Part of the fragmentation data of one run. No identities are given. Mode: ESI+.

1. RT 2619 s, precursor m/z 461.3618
{"mz_values": [100.113, 103.092, 111.865, 140.050, 149.023, 154.159, 155.162, 180.035, 181.094, 195.004, 255.119, 304.073, 306.791, 331.104, 341.303, 387.171, 389.250, 394.387, 434.345],
 "intensity_values": [3, 2, 3, 3, 100, 19, 5, 3, 2, 4, 5, 3, 3, 3, 7, 5, 3, 3, 3]}

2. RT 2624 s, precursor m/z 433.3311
{"mz_values": [95.086, 98.984, 109.101, 149.023, 151.146, 186.996, 208.953, 210.950, 238.998, 241.220, 313.275, 320.920, 322.910, 330.845, 415.293],
 "intensity_values": [1, 100, 1, 37, 1, 1, 9, 17, 2, 1, 2, 1, 1, 1, 1]}

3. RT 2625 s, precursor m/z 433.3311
{"mz_values": [83.091, 85.111, 99.077, 127.157, 141.043, 148.947, 209.009, 210.940, 239.097, 269.038, 275.065, 275.889, 286.771, 287.833, 289.083, 293.120, 303.047, 307.165, 318.940, 320.876, 321.844, 322.860, 323.736, 327.226, 335.282, 344.990, 351.240, 369.325, 370.282, 372.953, 375.191, 377.205, 388.299, 391.350, 415.237, 416.380],
 "intensity_values": [2, 25, 15, 56, 64, 26, 4, 4, 3, 5, 100, 1, 1, 2, 94, 32, 1, 23, 4, 42, 2, 30, 2, 2, 1, 1, 2, 1, 2, 2, 3, 3, 3, 1, 15, 7]}

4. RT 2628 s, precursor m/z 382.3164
{"mz_values": [101.064, 103.036, 123.147, 131.043, 137.127, 139.174, 169.084, 175.144, 220.222, 221.275, 231.108, 234.261, 254.309, 256.273, 265.209, 269.129, 277.224, 284.213, 289.233, 300.989, 314.282, 317.356, 318.972, 323.292, 327.182, 334.178, 336.650, 337.332, 340.408, 346.288, 347.191, 350.293, 354.335, 364.220, 365.305],
 "intensity_values": [2, 100, 1, 1, 1, 1, 1, 61, 2, 1, 1, 2, 2, 1, 2, 2, 1, 2, 1, 1, 2, 2, 4, 2, 3, 2, 5, 26, 2, 3, 3, 1, 1, 36, 12]}

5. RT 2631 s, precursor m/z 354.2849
{"mz_values": [103.070, 175.041, 267.055, 309.211, 318.288, 336.310, 337.230],
 "intensity_values": [100, 72, 2, 5, 1, 7, 34]}

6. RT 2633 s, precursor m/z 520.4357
{"mz_values": [123.038, 169.077, 211.248, 225.049, 227.138, 252.229, 276.220, 302.181, 303.108, 308.242, 341.197, 343.148, 372.229, 390.279, 402.889, 405.312, 416.306, 419.282, 428.889, 433.134, 439.279, 441.322, 445.733, 447.353, 457.350, 460.268, 461.314, 462.415, 465.154, 467.360, 475.319, 479.299, 484.941, 502.486, 503.304, 504.274],
 "intensity_values": [4, 5, 3, 3, 5, 5, 5, 3, 3, 5, 4, 4, 4, 12, 3, 7, 5, 5, 5, 7, 8, 4, 4, 20, 16, 6, 7, 11, 6, 4, 100, 3, 12, 50, 44, 13]}

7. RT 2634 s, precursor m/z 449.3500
{"mz_values": [85.046, 86.119, 99.091, 100.084, 101.089, 141.106, 142.085, 143.108, 148.967, 149.958, 150.993, 243.014, 285.280, 287.889, 289.181, 290.174, 291.122, 292.017, 307.171, 308.189, 309.244, 313.346, 389.327, 393.110, 404.162, 430.831, 431.458, 432.406, 433.179],
 "intensity_values": [24, 10, 17, 12, 2, 75, 61, 13, 8, 2, 3, 3, 2, 2, 40, 93, 100, 2, 6, 25, 24, 2, 2, 4, 7, 2, 7, 1, 2]}

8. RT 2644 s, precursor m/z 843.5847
{"mz_values": [313.335, 587.289, 599.575, 625.750, 626.634, 656.637, 657.702, 658.727, 723.662, 724.630, 758.651, 783.646, 798.449, 825.594],
 "intensity_values": [2, 1, 100, 2, 12, 2, 2, 11, 1, 1, 1, 1, 3, 3]}

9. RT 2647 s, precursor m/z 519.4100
{"mz_values": [113.094, 123.160, 151.173, 195.164, 225.147, 253.192, 281.095, 313.285, 327.272, 356.855, 359.253, 362.278, 377.380, 387.361, 398.702, 415.063, 419.376, 429.280, 432.305, 445.404, 447.414, 455.506, 456.500, 459.295, 460.132, 461.361, 464.386, 474.228, 475.391, 476.357, 477.241, 500.737, 501.494, 502.342, 503.190, 503.904],
 "intensity_values": [8, 8, 10, 6, 11, 8, 32, 10, 7, 10, 6, 7, 6, 9, 7, 23, 14, 12, 6, 8, 6, 7, 20, 31, 7, 14, 6, 80, 11, 6, 6, 35, 100, 27, 46, 7]}

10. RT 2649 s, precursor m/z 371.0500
{"mz_values": [116.968, 118.984, 159.015, 161.030, 192.897, 195.036, 252.955, 268.950, 295.002, 310.997, 329.007, 353.044, 371.055],
 "intensity_values": [15, 2, 3, 2, 2, 100, 2, 8, 2, 10, 12, 5, 6]}

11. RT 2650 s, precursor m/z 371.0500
{"mz_values": [111.101, 129.011, 147.004, 161.067, 195.007, 195.829, 203.167, 237.139, 241.163, 252.976, 259.160, 283.172, 287.042, 295.034, 296.181, 311.038, 312.057, 313.113, 325.214, 326.254, 328.119, 329.034, 330.114, 353.126, 355.052],
 "intensity_values": [2, 13, 12, 3, 25, 2, 2, 4, 15, 1, 41, 1, 2, 10, 1, 13, 1, 3, 3, 2, 2, 100, 4, 28, 22]}

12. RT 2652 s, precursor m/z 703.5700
{"mz_values": [183.991, 185.001, 185.991, 562.635, 605.609, 643.660, 645.677, 685.578, 686.503, 703.576],
 "intensity_values": [100, 23, 9, 1, 1, 2, 2, 20, 3, 4]}

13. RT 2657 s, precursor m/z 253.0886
{"mz_values": [83.118, 85.096, 97.113, 109.110, 121.135, 123.031, 126.998, 133.084, 135.083, 138.169, 139.086, 147.104, 149.130, 151.097, 153.063, 161.131, 167.118, 174.959, 175.845, 177.105, 179.089, 193.021, 194.989, 197.100, 205.186, 207.178, 208.133, 209.186, 210.982, 217.094, 221.136, 225.051, 235.157, 236.125],
 "intensity_values": [2, 2, 4, 3, 3, 9, 1, 2, 2, 2, 2, 2, 2, 7, 4, 2, 3, 5, 2, 9, 1, 24, 73, 12, 3, 19, 2, 2, 100, 34, 1, 5, 90, 3]}

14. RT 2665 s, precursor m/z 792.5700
{"mz_values": [95.086, 97.101, 104.023, 106.844, 109.101, 111.117, 123.117, 125.001, 137.134, 163.880, 165.927, 168.105, 184.073, 190.781, 198.974, 238.279, 239.236, 253.055, 263.239, 313.274, 337.275, 363.662, 377.869, 465.234, 473.371, 509.202, 575.502, 607.553, 609.468, 624.538, 651.533, 668.432, 778.910],
 "intensity_values": [9, 4, 2, 2, 5, 3, 3, 3, 3, 2, 2, 3, 83, 2, 21, 2, 3, 3, 5, 10, 8, 2, 3, 7, 3, 7, 100, 12, 2, 2, 7, 3, 2]}

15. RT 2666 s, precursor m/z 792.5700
{"mz_values": [184.053, 198.843, 385.303, 437.208, 463.209, 465.410, 575.518, 576.686, 605.544, 606.636, 607.575, 621.532, 651.580, 729.166, 733.465, 747.608, 774.553, 775.555],
 "intensity_values": [2, 1, 1, 14, 4, 1, 100, 1, 7, 11, 60, 2, 15, 3, 1, 1, 4, 3]}

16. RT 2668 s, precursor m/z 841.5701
{"mz_values": [184.121, 546.313, 586.426, 625.552, 639.629, 643.514, 655.701, 656.612, 657.578, 658.526, 701.776, 702.623, 723.584, 724.760, 742.371, 755.640, 757.610, 779.656, 782.424, 783.517, 824.534, 825.799],
 "intensity_values": [2, 1, 1, 21, 1, 1, 11, 13, 100, 2, 1, 2, 3, 2, 1, 3, 6, 1, 1, 3, 8, 1]}

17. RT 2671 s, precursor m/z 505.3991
{"mz_values": [153.103, 157.195, 223.228, 241.297, 244.185, 272.194, 281.052, 282.902, 293.186, 301.204, 309.182, 310.306, 321.103, 345.260, 347.007, 359.791, 389.321, 406.232, 407.331, 408.359, 415.216, 417.095, 417.777, 421.106, 432.077, 433.511, 445.206, 446.081, 447.155, 459.700, 460.477, 469.389, 487.526, 488.204, 489.128, 497.542],
 "intensity_values": [4, 6, 5, 4, 7, 8, 22, 5, 7, 5, 7, 6, 4, 4, 5, 6, 8, 15, 7, 8, 6, 7, 4, 6, 4, 7, 11, 6, 10, 51, 100, 5, 64, 20, 24, 7]}

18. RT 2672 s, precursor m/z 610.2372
{"mz_values": [94.089, 104.107, 105.111, 133.947, 149.045, 152.949, 184.073, 185.076, 221.084, 225.044, 231.957, 237.079, 239.094, 267.002, 281.051, 283.263, 285.010, 299.062, 355.069, 371.676, 400.985, 415.040, 418.873, 418.995, 476.923, 489.046, 527.569, 591.456, 592.879],
 "intensity_values": [3, 31, 7, 2, 17, 3, 63, 16, 29, 3, 3, 12, 15, 4, 19, 4, 31, 18, 100, 3, 10, 8, 3, 10, 3, 4, 3, 9, 3]}

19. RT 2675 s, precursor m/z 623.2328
{"mz_values": [171.144, 184.172, 253.278, 265.212, 271.161, 313.279, 337.371, 367.308, 371.160, 372.127, 377.193, 393.300, 417.218, 433.401, 446.296, 481.350, 510.266, 511.219, 532.780, 535.111, 547.596, 549.528, 559.506, 560.561, 563.328, 564.479, 565.513, 566.339, 567.393, 568.163, 577.536, 578.519, 593.443, 604.800, 605.521, 606.502],
 "intensity_values": [12, 17, 13, 10, 11, 57, 26, 12, 14, 21, 11, 12, 23, 11, 16, 13, 13, 27, 10, 11, 21, 11, 36, 25, 64, 36, 51, 31, 100, 12, 50, 34, 11, 36, 88, 24]}

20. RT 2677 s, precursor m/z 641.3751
{"mz_values": [195.001, 223.128, 283.291, 307.338, 322.264, 325.222, 355.360, 379.343, 385.365, 409.406, 431.263, 433.298, 434.268, 456.395, 458.488, 469.355, 495.533, 517.527, 543.698, 558.232, 560.533, 565.458, 567.440, 578.521, 581.445, 583.504, 595.600, 596.524, 597.527, 606.533, 609.382, 611.455, 623.460, 624.404, 625.238, 633.342],
 "intensity_values": [100, 3, 3, 3, 3, 3, 3, 5, 4, 5, 4, 3, 4, 7, 3, 5, 6, 54, 3, 3, 8, 5, 4, 13, 10, 8, 4, 7, 4, 3, 4, 4, 32, 5, 5, 5]}

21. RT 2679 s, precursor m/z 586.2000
{"mz_values": [163.060, 223.064, 225.059, 237.079, 238.080, 239.076, 240.077, 241.072, 312.100, 313.095, 314.097, 315.093],
 "intensity_values": [1, 1, 2, 69, 39, 100, 21, 15, 1, 6, 2, 2]}

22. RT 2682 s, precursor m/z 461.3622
{"mz_values": [83.095, 85.092, 97.133, 99.071, 113.132, 141.044, 141.837, 148.939, 153.935, 155.041, 167.030, 288.251, 289.086, 303.022, 307.129, 321.160, 385.131, 398.378, 403.308, 443.343],
 "intensity_values": [14, 40, 4, 47, 2, 90, 2, 12, 2, 47, 8, 10, 100, 80, 83, 85, 1, 1, 1, 5]}

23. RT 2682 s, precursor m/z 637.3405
{"mz_values": [255.069, 281.137, 297.112, 311.124, 315.147, 319.009, 337.206, 353.168, 355.205, 367.214, 371.220, 375.124, 376.020, 385.227, 417.150, 431.200, 432.198, 581.270, 605.463, 619.531],
 "intensity_values": [1, 3, 1, 5, 2, 2, 4, 7, 1, 12, 2, 43, 2, 5, 4, 100, 5, 6, 1, 1]}

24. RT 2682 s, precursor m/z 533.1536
{"mz_values": [94.914, 123.043, 149.044, 158.186, 163.060, 170.152, 177.163, 179.145, 189.171, 207.028, 221.084, 223.028, 225.043, 227.024, 237.079, 239.094, 241.038, 265.893, 311.098, 325.109, 339.060, 345.895, 355.071, 359.026, 432.239, 448.348, 450.001, 469.116, 469.418, 474.876],
 "intensity_values": [2, 2, 4, 3, 11, 2, 2, 3, 2, 3, 8, 2, 20, 3, 100, 4, 7, 3, 36, 3, 3, 2, 6, 7, 3, 2, 2, 2, 2, 3]}

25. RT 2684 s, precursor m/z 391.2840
{"mz_values": [113.082, 148.991, 166.991, 233.268, 251.229, 259.081, 261.093, 275.173, 279.117, 279.978, 328.283, 331.227, 346.218, 373.362, 374.291],
 "intensity_values": [30, 100, 17, 2, 1, 2, 19, 1, 88, 2, 1, 2, 2, 8, 1]}

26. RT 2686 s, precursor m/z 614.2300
{"mz_values": [203.226, 211.204, 241.114, 269.217, 327.256, 328.259, 342.121, 355.197, 356.220, 357.186, 358.113, 359.036, 372.147, 381.439, 403.411, 484.471, 491.438, 536.625, 537.240, 550.547, 551.348, 557.278, 558.275, 569.280, 570.250, 596.348, 597.404],
 "intensity_values": [2, 1, 1, 5, 50, 12, 1, 1, 2, 5, 2, 5, 2, 2, 1, 1, 1, 1, 16, 1, 2, 2, 3, 100, 4, 6, 5]}

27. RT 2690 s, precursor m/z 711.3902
{"mz_values": [195.108, 264.253, 343.101, 353.214, 355.132, 369.164, 377.304, 425.276, 447.211, 451.329, 495.479, 504.976, 523.444, 526.635, 530.540, 548.623, 549.538, 558.972, 587.500, 597.350, 606.455, 613.662, 623.916, 630.704, 631.828, 635.465, 648.433, 649.202, 651.546, 652.495, 653.363, 665.494, 666.421, 667.443, 693.568, 702.642],
 "intensity_values": [2, 3, 1, 5, 2, 9, 3, 2, 3, 2, 4, 3, 2, 2, 1, 2, 3, 2, 4, 3, 2, 6, 3, 1, 2, 2, 11, 2, 3, 10, 100, 7, 70, 4, 11, 2]}

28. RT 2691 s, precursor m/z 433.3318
{"mz_values": [83.104, 99.125, 127.073, 141.056, 148.929, 149.876, 210.955, 238.832, 261.142, 269.035, 275.104, 279.220, 289.077, 293.210, 294.008, 303.216, 307.191, 313.341, 319.072, 320.913, 321.854, 322.877, 323.864, 342.808, 343.828, 345.114, 370.164, 373.249, 375.218, 377.356, 387.325, 388.315, 391.009, 397.394, 415.271, 416.278],
 "intensity_values": [2, 16, 59, 66, 20, 1, 4, 3, 1, 3, 100, 2, 96, 25, 2, 2, 27, 3, 3, 44, 2, 36, 3, 2, 2, 4, 2, 2, 4, 3, 2, 3, 2, 3, 16, 3]}

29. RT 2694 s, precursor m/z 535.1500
{"mz_values": [195.069, 207.104, 237.060, 238.031, 239.068, 239.952, 311.142, 312.126, 313.091, 329.217, 341.229, 357.086, 400.903, 431.114, 433.299, 435.367, 436.363, 447.539, 461.214, 471.673, 474.841, 475.549, 479.364, 489.480, 490.370, 498.088, 499.548, 507.143, 516.492, 517.471, 518.524],
 "intensity_values": [1, 1, 100, 42, 85, 3, 15, 9, 25, 1, 2, 1, 1, 3, 1, 1, 2, 2, 2, 1, 2, 3, 2, 2, 2, 1, 4, 1, 7, 17, 2]}

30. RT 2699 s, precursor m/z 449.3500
{"mz_values": [85.100, 99.030, 100.062, 101.122, 141.084, 142.072, 143.037, 148.958, 150.031, 151.032, 155.039, 201.179, 243.118, 289.088, 290.115, 291.098, 291.928, 307.160, 308.256, 309.137, 313.292, 319.076, 349.129, 386.305, 389.124, 391.323, 393.086, 403.230, 404.258, 405.205, 413.441, 417.426, 430.285, 431.366, 432.287, 433.211],
 "intensity_values": [19, 18, 10, 2, 54, 46, 14, 10, 7, 4, 2, 1, 5, 33, 89, 100, 3, 3, 15, 19, 2, 1, 1, 3, 2, 5, 4, 1, 4, 2, 2, 1, 2, 16, 2, 5]}

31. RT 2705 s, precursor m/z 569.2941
{"mz_values": [345.045, 401.107, 457.169, 513.231],
 "intensity_values": [1, 20, 100, 12]}

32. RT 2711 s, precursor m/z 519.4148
{"mz_values": [173.203, 180.979, 195.055, 203.208, 213.056, 255.224, 264.222, 277.261, 281.030, 298.919, 307.222, 313.329, 357.036, 392.239, 415.153, 416.139, 434.878, 438.265, 441.419, 443.099, 445.328, 447.370, 456.315, 458.711, 459.427, 461.533, 474.386, 483.441, 484.249, 500.559, 501.477, 502.238, 503.178, 503.885, 510.512, 511.251],
 "intensity_values": [5, 6, 9, 7, 6, 6, 9, 8, 15, 9, 10, 6, 5, 16, 26, 15, 7, 10, 11, 16, 11, 9, 19, 7, 15, 30, 70, 12, 5, 58, 100, 14, 23, 9, 8, 13]}

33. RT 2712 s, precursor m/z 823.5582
{"mz_values": [104.107, 105.944, 110.941, 120.966, 125.000, 146.981, 184.073, 185.077, 197.953, 206.054, 222.013, 223.017, 238.129, 295.676, 300.164, 305.980, 341.305, 372.328, 385.273, 547.318, 602.519, 620.461, 624.505, 646.456, 725.872, 784.496],
 "intensity_values": [11, 2, 2, 12, 3, 4, 100, 12, 3, 5, 46, 6, 2, 2, 2, 71, 7, 3, 4, 2, 6, 2, 5, 6, 2, 2]}

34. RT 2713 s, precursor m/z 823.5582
{"mz_values": [184.124, 222.028, 305.954, 311.363, 385.325, 478.425, 496.396, 602.457, 605.420, 624.674, 629.059, 630.141, 635.637, 637.654, 638.615, 639.552, 651.661, 721.578, 722.572, 723.556, 725.817, 728.542, 736.742, 739.448, 749.600, 760.826, 763.593, 764.621, 765.567, 770.781, 778.394, 779.487, 787.621, 792.050, 805.506, 806.608],
 "intensity_values": [17, 24, 50, 11, 21, 9, 5, 6, 11, 6, 5, 9, 5, 5, 56, 7, 16, 13, 21, 5, 5, 5, 7, 5, 6, 8, 21, 29, 10, 5, 25, 7, 10, 5, 100, 18]}

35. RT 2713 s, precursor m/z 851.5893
{"mz_values": [102.055, 124.937, 142.948, 184.073, 211.970, 225.985, 243.995, 245.000, 270.702, 284.027, 285.031, 332.803, 373.215, 374.215, 386.690, 399.227, 400.235, 421.211, 491.241, 522.251, 523.256, 541.041, 581.669, 643.213, 675.511, 730.834, 747.009, 750.449, 766.865, 793.495, 819.473, 820.475],
 "intensity_values": [69, 22, 6, 21, 11, 9, 100, 10, 4, 31, 8, 4, 11, 9, 3, 6, 7, 7, 5, 11, 11, 4, 3, 4, 3, 3, 4, 15, 4, 4, 68, 7]}

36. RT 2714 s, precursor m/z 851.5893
{"mz_values": [268.328, 311.307, 324.276, 385.270, 465.337, 496.402, 566.285, 607.548, 608.595, 666.584, 764.597, 788.698, 792.678, 793.620, 806.507, 833.524, 851.584],
 "intensity_values": [1, 2, 31, 18, 2, 6, 30, 100, 2, 3, 2, 2, 2, 1, 30, 2, 57]}

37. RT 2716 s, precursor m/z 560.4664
{"mz_values": [123.101, 151.192, 155.146, 171.131, 231.020, 267.196, 275.179, 328.207, 333.201, 338.121, 339.236, 346.151, 370.236, 371.226, 377.220, 379.288, 406.302, 429.290, 445.493, 450.299, 451.316, 461.359, 462.252, 479.445, 486.303, 497.305, 500.342, 502.387, 503.385, 515.410, 517.441, 524.898, 528.243, 542.479, 543.455, 551.243],
 "intensity_values": [8, 4, 8, 4, 4, 4, 4, 4, 5, 5, 4, 5, 4, 4, 4, 4, 5, 4, 4, 5, 6, 100, 7, 8, 7, 24, 24, 16, 7, 23, 4, 7, 8, 48, 31, 9]}

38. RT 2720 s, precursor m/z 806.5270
{"mz_values": [183.972, 184.960, 207.970, 324.209, 341.254, 342.263, 385.281, 386.348, 417.262, 491.535, 515.451, 533.479, 551.530, 589.533, 607.502, 608.553, 621.593, 623.571, 625.528, 665.585, 687.469, 694.633, 701.536, 705.569, 706.498, 708.618, 719.573, 724.519, 725.532, 743.579, 746.629, 747.503, 748.544, 770.582, 788.598, 789.599],
 "intensity_values": [65, 5, 4, 6, 4, 3, 2, 3, 3, 5, 6, 19, 3, 34, 100, 4, 29, 3, 10, 8, 13, 7, 5, 21, 3, 4, 18, 4, 2, 3, 2, 9, 2, 2, 47, 7]}

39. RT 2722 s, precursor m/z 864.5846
{"mz_values": [258.047, 281.270, 408.226, 537.020, 558.439, 568.361, 591.662, 592.501, 601.552, 607.416, 608.342, 618.054, 620.462, 627.465, 639.490, 642.300, 657.726, 679.636, 688.767, 705.034, 719.588, 724.555, 726.560, 741.472, 763.669, 766.328, 777.525, 782.812, 783.999, 801.278, 804.765, 805.824, 806.653, 828.649, 832.509, 846.656],
 "intensity_values": [16, 5, 5, 4, 4, 5, 4, 5, 25, 26, 4, 5, 4, 5, 6, 5, 9, 100, 5, 4, 4, 37, 4, 6, 30, 5, 28, 7, 5, 9, 9, 13, 11, 7, 37, 28]}

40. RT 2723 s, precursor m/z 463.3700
{"mz_values": [86.122, 99.125, 141.111, 142.124, 143.126, 149.036, 150.048, 151.054, 155.046, 165.037, 166.976, 182.991, 195.004, 277.136, 289.206, 290.238, 291.167, 295.149, 303.142, 304.179, 305.211, 307.209, 308.193, 309.186, 321.263, 322.222, 323.257, 333.239, 351.188, 400.225, 403.364, 407.284, 418.301, 427.504, 445.338, 446.173],
 "intensity_values": [11, 32, 64, 40, 10, 7, 5, 4, 34, 4, 4, 8, 6, 7, 30, 52, 49, 12, 18, 43, 52, 8, 36, 26, 4, 17, 23, 9, 43, 4, 8, 3, 7, 4, 53, 100]}

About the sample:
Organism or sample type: Mus musculus
Acquired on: LTQ Orbitrap Velos
Material: lung
Method: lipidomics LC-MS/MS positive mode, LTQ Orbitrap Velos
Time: 2 days
Dataset: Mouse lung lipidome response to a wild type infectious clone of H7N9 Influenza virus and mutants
